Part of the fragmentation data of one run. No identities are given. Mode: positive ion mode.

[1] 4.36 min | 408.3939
{113.133 = 48 | 149.023 = 999 | 167.035 = 137 | 261.147 = 53 | 279.160 = 112 | 391.288 = 758}

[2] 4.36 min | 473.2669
{59.060 = 65 | 59.066 = 35 | 301.128 = 24 | 301.143 = 36 | 413.267 = 340 | 415.290 = 114 | 473.267 = 999}

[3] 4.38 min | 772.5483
{184.072 = 123 | 613.481 = 9 | 754.543 = 113 | 755.570 = 13 | 772.549 = 999}

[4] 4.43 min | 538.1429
{207.032 = 350 | 223.064 = 999 | 281.051 = 985 | 297.082 = 242 | 299.062 = 282 | 415.040 = 53 | 480.247 = 64 | 503.106 = 93 | 503.132 = 44 | 521.121 = 730 | 538.145 = 787}

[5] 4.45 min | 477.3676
{59.062 = 303 | 391.287 = 20 | 391.309 = 26 | 436.309 = 52 | 460.288 = 17 | 477.366 = 999}

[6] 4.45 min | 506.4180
{88.112 = 873 | 301.149 = 39 | 321.123 = 120 | 377.181 = 58 | 377.201 = 135 | 433.245 = 124 | 433.258 = 77 | 435.231 = 62 | 473.129 = 65 | 489.251 = 49 | 489.305 = 191 | 489.321 = 430 | 506.425 = 999}

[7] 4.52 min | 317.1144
{98.977 = 27 | 102.095 = 9 | 146.085 = 33 | 196.921 = 82 | 256.952 = 29 | 256.967 = 198 | 272.964 = 30 | 282.254 = 45 | 300.274 = 63 | 317.119 = 999}

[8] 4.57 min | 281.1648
{121.028 = 56 | 123.031 = 45 | 149.023 = 532 | 150.026 = 797 | 151.026 = 999 | 205.088 = 59 | 206.091 = 55 | 207.093 = 193 | 281.162 = 279}

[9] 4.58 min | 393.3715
{71.084 = 72 | 109.103 = 100 | 113.133 = 48 | 149.023 = 999 | 150.026 = 874 | 151.027 = 561 | 167.033 = 101 | 168.038 = 145 | 169.038 = 83 | 280.168 = 51 | 281.163 = 91 | 393.367 = 388}

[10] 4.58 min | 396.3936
{59.063 = 699 | 118.123 = 185 | 379.240 = 111 | 396.394 = 999}

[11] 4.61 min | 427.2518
{88.114 = 16 | 129.056 = 27 | 164.985 = 99 | 179.000 = 206 | 192.990 = 18 | 195.001 = 27 | 239.231 = 20 | 247.063 = 67 | 261.079 = 17 | 329.150 = 23 | 383.200 = 24 | 409.355 = 24 | 409.368 = 26 | 427.253 = 999}

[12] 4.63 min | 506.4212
{88.112 = 519 | 227.203 = 38 | 321.036 = 63 | 335.181 = 27 | 377.094 = 262 | 377.182 = 113 | 433.150 = 97 | 433.168 = 50 | 433.249 = 27 | 465.372 = 28 | 489.219 = 263 | 489.319 = 176 | 489.349 = 34 | 506.423 = 999}

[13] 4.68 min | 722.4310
{102.128 = 217 | 509.184 = 37 | 565.245 = 34 | 621.310 = 598 | 722.429 = 999}

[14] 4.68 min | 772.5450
{184.073 = 102 | 589.479 = 24 | 621.315 = 8 | 643.289 = 9 | 713.442 = 6 | 713.475 = 35 | 754.541 = 101 | 755.570 = 14 | 772.548 = 999}

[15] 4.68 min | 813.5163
{184.074 = 413 | 219.178 = 194 | 377.171 = 170 | 377.197 = 316 | 388.287 = 172 | 536.476 = 203 | 539.273 = 174 | 628.522 = 235 | 628.558 = 141 | 753.191 = 154 | 757.454 = 103 | 795.589 = 212 | 795.626 = 106 | 813.516 = 999}

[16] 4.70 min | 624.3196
{223.052 = 21 | 224.054 = 20 | 280.114 = 25 | 282.130 = 16 | 336.183 = 27 | 454.122 = 20 | 455.128 = 40 | 456.129 = 34 | 510.186 = 35 | 511.195 = 136 | 512.197 = 196 | 567.256 = 50 | 568.261 = 156 | 624.322 = 999}

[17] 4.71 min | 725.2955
{624.322 = 73 | 643.294 = 999 | 684.241 = 61 | 725.297 = 485}

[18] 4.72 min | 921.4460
{301.141 = 162 | 643.296 = 999 | 921.446 = 625}

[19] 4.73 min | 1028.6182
{509.182 = 45 | 565.246 = 78 | 621.312 = 999 | 638.336 = 395 | 1028.621 = 182}

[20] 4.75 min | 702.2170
{207.032 = 39 | 223.064 = 145 | 266.999 = 106 | 281.051 = 183 | 297.082 = 108 | 315.094 = 39 | 341.019 = 264 | 355.071 = 580 | 371.102 = 622 | 429.090 = 440 | 445.121 = 448 | 644.296 = 37 | 667.173 = 175 | 702.215 = 999}

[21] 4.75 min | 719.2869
{99.092 = 26 | 184.074 = 62 | 301.142 = 10 | 367.107 = 9 | 441.302 = 15 | 578.498 = 8 | 659.260 = 20 | 701.557 = 16 | 719.281 = 999}

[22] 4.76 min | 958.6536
{338.342 = 558 | 509.185 = 65 | 565.246 = 75 | 621.310 = 938 | 958.644 = 999}

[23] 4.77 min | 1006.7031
{368.390 = 80 | 386.400 = 747 | 621.306 = 35 | 1006.707 = 999}

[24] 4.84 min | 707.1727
{86.069 = 35 | 184.072 = 72 | 281.057 = 10 | 284.050 = 21 | 317.111 = 34 | 357.068 = 18 | 359.062 = 12 | 375.112 = 20 | 429.243 = 95 | 587.391 = 30 | 621.307 = 148 | 621.350 = 41 | 622.329 = 12 | 707.175 = 999}

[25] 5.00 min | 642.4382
{105.073 = 129 | 385.300 = 77 | 467.367 = 64 | 505.329 = 103 | 519.338 = 90 | 607.454 = 49 | 625.322 = 66 | 625.412 = 999 | 625.452 = 201 | 642.440 = 748}

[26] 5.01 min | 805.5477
{184.074 = 66 | 219.174 = 85 | 334.183 = 79 | 352.187 = 108 | 413.263 = 46 | 414.273 = 88 | 415.269 = 64 | 552.347 = 73 | 570.347 = 61 | 714.471 = 44 | 770.504 = 524 | 788.516 = 390 | 788.553 = 116 | 805.546 = 999}

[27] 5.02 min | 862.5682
{361.274 = 65 | 363.291 = 499 | 385.272 = 325 | 387.279 = 50 | 387.296 = 23 | 673.528 = 42 | 679.498 = 55 | 803.609 = 40 | 804.556 = 23 | 809.510 = 23 | 827.492 = 29 | 827.529 = 84 | 845.532 = 241 | 862.568 = 999}

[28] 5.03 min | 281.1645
{121.027 = 52 | 149.023 = 592 | 150.026 = 881 | 151.028 = 999 | 205.085 = 70 | 206.089 = 137 | 207.088 = 190 | 281.166 = 313}

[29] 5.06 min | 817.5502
{163.110 = 44 | 219.173 = 187 | 346.175 = 21 | 364.187 = 50 | 470.229 = 94 | 526.289 = 98 | 576.272 = 49 | 632.330 = 124 | 688.398 = 406 | 697.535 = 17 | 744.458 = 250 | 800.526 = 125 | 817.550 = 999}

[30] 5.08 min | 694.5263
{184.072 = 29 | 474.469 = 36 | 492.483 = 40 | 579.536 = 520 | 664.980 = 50 | 694.522 = 999}

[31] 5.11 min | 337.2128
{59.063 = 999 | 337.215 = 638}

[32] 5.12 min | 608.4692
{184.068 = 48 | 184.078 = 63 | 218.091 = 9 | 279.166 = 10 | 313.135 = 116 | 313.151 = 42 | 330.173 = 43 | 467.420 = 51 | 590.470 = 215 | 591.333 = 29 | 591.383 = 43 | 608.462 = 999}

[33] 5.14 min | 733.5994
{184.072 = 265 | 301.141 = 72 | 455.313 = 216 | 675.544 = 999}

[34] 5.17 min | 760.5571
{184.073 = 186 | 601.520 = 48 | 619.525 = 45 | 700.477 = 64 | 700.506 = 46 | 702.504 = 846 | 742.544 = 37 | 760.565 = 999}

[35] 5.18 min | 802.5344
{184.074 = 999 | 185.076 = 72 | 186.080 = 51 | 219.176 = 108 | 412.416 = 46 | 547.353 = 70 | 619.476 = 81 | 627.554 = 47 | 672.414 = 49 | 766.439 = 41 | 784.542 = 127 | 784.585 = 619}

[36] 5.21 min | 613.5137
{207.022 = 272 | 223.059 = 309 | 224.066 = 374 | 281.048 = 858 | 282.054 = 570 | 297.083 = 297 | 298.074 = 238 | 335.126 = 410 | 355.073 = 369 | 356.062 = 585 | 356.078 = 369 | 372.103 = 199 | 596.119 = 210 | 613.506 = 999}

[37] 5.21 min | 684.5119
{313.272 = 17 | 369.356 = 24 | 439.363 = 27 | 495.386 = 21 | 495.428 = 81 | 495.450 = 64 | 543.419 = 37 | 543.450 = 59 | 625.412 = 40 | 625.456 = 24 | 643.296 = 344 | 643.337 = 40 | 667.525 = 49 | 684.518 = 999}

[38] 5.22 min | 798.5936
{149.023 = 114 | 184.073 = 158 | 339.286 = 52 | 391.285 = 589 | 408.322 = 42 | 615.499 = 999 | 739.487 = 856 | 740.522 = 61 | 780.535 = 45 | 780.569 = 76}

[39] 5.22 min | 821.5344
{219.173 = 74 | 339.290 = 449 | 350.174 = 30 | 385.276 = 253 | 723.550 = 88 | 748.461 = 37 | 762.483 = 43 | 785.515 = 44 | 786.495 = 38 | 803.521 = 144 | 803.575 = 33 | 804.519 = 76 | 821.542 = 999}

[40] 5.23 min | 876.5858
{377.304 = 84 | 385.274 = 57 | 577.519 = 59 | 599.502 = 711 | 859.535 = 127 | 876.585 = 999}

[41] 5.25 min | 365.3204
{86.075 = 26 | 95.086 = 27 | 149.026 = 96 | 157.098 = 23 | 157.106 = 58 | 159.118 = 35 | 320.290 = 108 | 365.322 = 999}

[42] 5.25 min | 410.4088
{59.062 = 810 | 132.139 = 555 | 149.024 = 999 | 150.026 = 582 | 151.029 = 492 | 281.154 = 84 | 357.282 = 378 | 392.381 = 496 | 393.286 = 397 | 393.304 = 794}

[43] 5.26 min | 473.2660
{59.063 = 360 | 339.302 = 126 | 413.264 = 999}

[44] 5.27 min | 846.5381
{184.073 = 999 | 219.180 = 301 | 555.271 = 564 | 663.488 = 700 | 726.496 = 677 | 726.527 = 387 | 786.486 = 503 | 787.495 = 537 | 788.538 = 739 | 788.578 = 849 | 788.614 = 840 | 801.503 = 542 | 828.600 = 723 | 829.504 = 551}

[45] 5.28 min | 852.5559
{184.073 = 70 | 575.499 = 703 | 834.608 = 38 | 835.536 = 113 | 852.547 = 999}

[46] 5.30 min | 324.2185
{149.022 = 666 | 205.088 = 287 | 264.164 = 39 | 279.105 = 60 | 279.158 = 488 | 282.151 = 101 | 324.218 = 999}

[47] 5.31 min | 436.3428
{149.022 = 285 | 217.043 = 27 | 279.157 = 257 | 293.179 = 31 | 377.117 = 70 | 391.286 = 634 | 401.344 = 54 | 419.322 = 333 | 436.348 = 999}

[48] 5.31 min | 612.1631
{207.032 = 124 | 223.064 = 285 | 266.996 = 114 | 281.052 = 814 | 297.084 = 571 | 299.062 = 95 | 355.070 = 742 | 371.101 = 99 | 373.091 = 63 | 595.135 = 336 | 595.168 = 78 | 612.164 = 999}

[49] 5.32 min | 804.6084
{184.072 = 118 | 185.075 = 13 | 186.076 = 10 | 340.294 = 11 | 413.275 = 40 | 414.271 = 32 | 704.531 = 26 | 761.467 = 12 | 786.518 = 26 | 786.583 = 37 | 786.629 = 11 | 787.505 = 13 | 787.539 = 16 | 804.601 = 999}

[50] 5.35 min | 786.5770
{184.073 = 167 | 601.505 = 50 | 645.544 = 44 | 728.523 = 999 | 786.574 = 842}

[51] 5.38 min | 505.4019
{59.063 = 185 | 505.400 = 999}

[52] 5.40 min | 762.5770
{184.073 = 143 | 704.525 = 999 | 762.577 = 301}

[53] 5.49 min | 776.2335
{223.063 = 58 | 266.999 = 59 | 281.052 = 161 | 297.081 = 70 | 341.018 = 154 | 355.071 = 372 | 371.102 = 421 | 389.112 = 29 | 429.090 = 218 | 445.121 = 250 | 503.108 = 162 | 519.139 = 59 | 741.196 = 211 | 776.234 = 999}

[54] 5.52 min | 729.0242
{124.998 = 44 | 184.072 = 999 | 704.519 = 59 | 726.500 = 70 | 729.029 = 119}

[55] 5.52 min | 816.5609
{184.072 = 83 | 219.172 = 27 | 339.289 = 608 | 363.292 = 520 | 365.306 = 62 | 763.524 = 27 | 781.537 = 118 | 798.563 = 65 | 799.551 = 328 | 816.573 = 999}

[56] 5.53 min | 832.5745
{184.073 = 999 | 208.002 = 195 | 647.448 = 130 | 647.486 = 155 | 647.519 = 162 | 649.524 = 676 | 687.461 = 153 | 687.487 = 323 | 730.520 = 135 | 730.547 = 237 | 731.523 = 306 | 731.547 = 639 | 774.553 = 377 | 810.519 = 139}

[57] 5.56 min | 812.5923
{184.073 = 118 | 625.526 = 83 | 626.523 = 223 | 627.530 = 377 | 752.520 = 54 | 754.542 = 999 | 795.545 = 45 | 812.593 = 281}

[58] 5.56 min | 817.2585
{184.072 = 149 | 219.173 = 664 | 308.125 = 220 | 339.286 = 280 | 340.295 = 125 | 363.283 = 139 | 364.186 = 149 | 364.288 = 236 | 526.286 = 249 | 688.395 = 178 | 730.543 = 999 | 744.460 = 573 | 800.572 = 203 | 817.263 = 647}

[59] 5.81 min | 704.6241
{125.000 = 78 | 184.073 = 999 | 185.075 = 466 | 686.569 = 160 | 702.333 = 75}

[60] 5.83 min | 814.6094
{184.072 = 113 | 756.555 = 999 | 814.603 = 303}

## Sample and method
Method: positive mode QTOF
Run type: pooled QC
Data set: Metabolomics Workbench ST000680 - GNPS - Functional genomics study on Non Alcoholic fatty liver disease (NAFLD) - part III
